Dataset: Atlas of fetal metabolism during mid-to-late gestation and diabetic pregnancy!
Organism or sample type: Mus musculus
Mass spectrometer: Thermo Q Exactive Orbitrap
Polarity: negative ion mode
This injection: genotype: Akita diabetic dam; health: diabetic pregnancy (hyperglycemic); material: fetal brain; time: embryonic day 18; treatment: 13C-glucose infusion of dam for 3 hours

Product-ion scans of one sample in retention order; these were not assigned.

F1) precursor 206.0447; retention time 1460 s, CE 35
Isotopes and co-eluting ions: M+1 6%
79.9558 -> I=8
118.8484 -> I=2
132.9546 -> I=2
166.0523 -> I=100

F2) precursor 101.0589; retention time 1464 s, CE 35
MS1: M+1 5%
56.9941 -> I=60
60.9914 -> I=35
61.9869 -> I=1
63.0212 -> I=1
70.9951 -> I=1
73.0277 -> I=2
87.8949 -> I=2
94.0450 -> I=2
99.0410 -> I=2
101.0588 -> I=100

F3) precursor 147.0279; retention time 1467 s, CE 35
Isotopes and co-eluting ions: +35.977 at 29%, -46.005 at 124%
59.0120 -> I=57
68.9942 -> I=80
147.0277 -> I=100

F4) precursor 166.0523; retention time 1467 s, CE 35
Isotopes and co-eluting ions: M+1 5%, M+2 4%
68.9940 -> I=6
79.9555 -> I=37
80.9633 -> I=3
166.0522 -> I=100

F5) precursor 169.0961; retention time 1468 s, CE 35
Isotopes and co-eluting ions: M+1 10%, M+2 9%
65.9966 -> I=2
69.9642 -> I=2
71.0120 -> I=8
81.9513 -> I=2
89.8786 -> I=3
123.9443 -> I=3
125.0949 -> I=6
126.0902 -> I=3
127.9238 -> I=2
140.0699 -> I=5
142.1211 -> I=3
149.1052 -> I=2
164.9192 -> I=2
169.0962 -> I=100

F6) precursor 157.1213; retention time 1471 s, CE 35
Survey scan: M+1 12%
60.0079 -> I=2
113.0587 -> I=11
157.1213 -> I=100

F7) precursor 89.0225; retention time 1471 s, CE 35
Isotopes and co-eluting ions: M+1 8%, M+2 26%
55.0284 -> I=3
59.0122 -> I=4
71.0120 -> I=4
73.0096 -> I=6
89.0226 -> I=100

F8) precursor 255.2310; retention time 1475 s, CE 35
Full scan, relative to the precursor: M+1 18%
50.9565 -> I=1
83.0587 -> I=1
242.9651 -> I=1
255.2309 -> I=100

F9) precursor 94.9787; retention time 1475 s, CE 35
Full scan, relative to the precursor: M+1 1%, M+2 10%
76.9682 -> I=100
94.9786 -> I=67

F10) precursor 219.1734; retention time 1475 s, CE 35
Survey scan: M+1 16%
219.0833 -> I=1
219.1129 -> I=1
219.1735 -> I=100
219.2513 -> I=1

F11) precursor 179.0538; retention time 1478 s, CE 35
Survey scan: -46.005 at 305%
83.0481 -> I=100
91.2417 -> I=85
96.3958 -> I=74
98.3922 -> I=88

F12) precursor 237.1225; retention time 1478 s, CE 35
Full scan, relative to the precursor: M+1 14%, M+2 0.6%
69.0528 -> I=1
79.9554 -> I=1
166.0522 -> I=24
191.1158 -> I=1
193.1324 -> I=15
237.1225 -> I=100

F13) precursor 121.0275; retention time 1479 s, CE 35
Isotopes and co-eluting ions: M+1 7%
93.0326 -> I=15
94.9913 -> I=34
121.0275 -> I=100

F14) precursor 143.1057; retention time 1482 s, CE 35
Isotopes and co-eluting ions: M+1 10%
52.9761 -> I=3
56.9867 -> I=4
78.9982 -> I=5
99.0431 -> I=11
99.0792 -> I=4
143.1056 -> I=100

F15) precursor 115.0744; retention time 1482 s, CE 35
59.0119 -> I=5
61.0641 -> I=4
68.9939 -> I=12
71.0120 -> I=100
71.0484 -> I=18
82.0691 -> I=5
115.0744 -> I=82

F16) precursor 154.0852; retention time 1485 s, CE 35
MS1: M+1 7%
64.0053 -> I=5
74.0517 -> I=4
110.0594 -> I=9
127.0241 -> I=7
154.0853 -> I=100

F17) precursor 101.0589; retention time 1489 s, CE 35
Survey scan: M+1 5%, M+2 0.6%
56.9941 -> I=58
57.0329 -> I=2
60.9914 -> I=34
73.0275 -> I=3
99.0405 -> I=2
101.0588 -> I=100

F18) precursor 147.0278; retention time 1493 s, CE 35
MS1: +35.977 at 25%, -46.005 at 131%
58.0238 -> I=91
59.0123 -> I=100
63.9750 -> I=78

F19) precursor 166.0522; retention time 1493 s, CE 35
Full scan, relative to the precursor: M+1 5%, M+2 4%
68.9940 -> I=6
79.9555 -> I=36
80.9633 -> I=3
166.0522 -> I=100

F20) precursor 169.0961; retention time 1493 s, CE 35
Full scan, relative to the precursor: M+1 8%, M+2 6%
56.0406 -> I=2
68.0124 -> I=3
71.0119 -> I=8
80.8789 -> I=2
94.0499 -> I=2
125.0949 -> I=8
142.1223 -> I=2
143.0321 -> I=2
169.0961 -> I=100

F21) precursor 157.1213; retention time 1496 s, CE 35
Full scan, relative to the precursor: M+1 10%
90.9693 -> I=2
113.0588 -> I=9
157.1213 -> I=100

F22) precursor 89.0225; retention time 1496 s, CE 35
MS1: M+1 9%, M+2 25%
56.9967 -> I=3
59.0121 -> I=5
71.0116 -> I=3
73.0095 -> I=9
74.0383 -> I=3
89.0226 -> I=100

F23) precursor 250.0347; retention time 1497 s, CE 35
71.9758 -> I=2
79.9554 -> I=4
166.0522 -> I=100

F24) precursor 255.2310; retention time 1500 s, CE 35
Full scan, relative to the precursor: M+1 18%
134.8967 -> I=1
141.8343 -> I=1
166.0514 -> I=1
255.2310 -> I=100

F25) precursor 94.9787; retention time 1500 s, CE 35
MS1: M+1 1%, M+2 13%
76.9682 -> I=100
94.9787 -> I=78

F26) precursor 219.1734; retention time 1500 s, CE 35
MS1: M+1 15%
219.0898 -> I=1
219.1150 -> I=1
219.1302 -> I=1
219.1735 -> I=100
219.2078 -> I=1
219.2458 -> I=1
219.2699 -> I=1

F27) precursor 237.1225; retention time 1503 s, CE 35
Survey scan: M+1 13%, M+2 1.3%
78.9242 -> I=1
79.9554 -> I=1
108.0815 -> I=1
110.0588 -> I=1
124.0751 -> I=1
137.0699 -> I=1
139.9990 -> I=1
150.1264 -> I=1
166.0523 -> I=21
191.1169 -> I=1
193.1325 -> I=14
237.1225 -> I=100

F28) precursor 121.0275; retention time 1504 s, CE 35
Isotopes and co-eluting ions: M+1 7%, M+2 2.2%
50.0184 -> I=7
93.0324 -> I=18
94.9911 -> I=26
121.0275 -> I=100

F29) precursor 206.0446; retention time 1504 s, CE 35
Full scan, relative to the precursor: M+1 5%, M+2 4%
79.9555 -> I=6
166.0522 -> I=100

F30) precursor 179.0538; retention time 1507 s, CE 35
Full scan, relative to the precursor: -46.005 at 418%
70.5504 -> I=66
85.2997 -> I=72
87.0069 -> I=100
111.5297 -> I=72
116.4117 -> I=66
124.6702 -> I=77
135.2232 -> I=77
167.9504 -> I=78
175.6414 -> I=80
